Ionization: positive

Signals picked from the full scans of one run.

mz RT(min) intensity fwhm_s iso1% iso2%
113.023 11.97 1.4e1 7 - -
455.274 11.98 7.3e1 7 - -
507.248 11.98 5.9e1 3 - -
580.250 12.01 3.1e1 4 - -
337.260 12.01 2.3e1 2 - -
115.967 12.01 2.2e1 9 - -
336.251 12.02 4.8e1 9 - -
529.225 12.02 4.4e1 3 - -
186.953 12.02 2.2e1 7 - -
518.292 12.02 2.7e1 7 - -
490.232 12.03 4.5e1 5 - -
140.999 12.04 2.3e1 13 - -
619.244 12.05 2.0e1 7 - -
507.241 12.06 6.7e1 7 - -
498.311 12.06 6.1e1 7 - -
471.222 12.06 5.8e1 7 - -
313.256 12.07 2.1e1 6 - -
261.214 12.08 3.2e1 5 - -
433.211 12.08 7.6e1 14 - -
434.207 12.09 2.0e1 2 - -
415.197 12.10 4.2e1 8 - -
111.524 12.11 4.1e1 16 - -
520.292 12.11 1.9e1 4 - -
112.523 12.11 1.6e1 4 - -
523.316 12.12 3.8e1 8 - -
128.953 12.12 2.1e1 23 - -
165.988 12.13 1.8e1 6 - -
401.268 12.13 1.5e1 5 - -
455.266 12.14 7.6e1 18 - -
158.962 12.14 3.9e1 9 - -
335.243 12.16 6.7e1 7 - -
518.288 12.16 2.4e1 3 - -
115.970 12.18 2.5e1 17 - -
336.253 12.18 1.9e1 4 - -
277.173 12.19 4.3e1 3 - -
498.315 12.19 5.7e1 8 - -
143.962 12.19 3.0e1 30 - -
619.244 12.20 2.5e1 12 - -
489.131 12.22 2.1e1 4 - -
598.258 12.22 2.0e1 16 - -
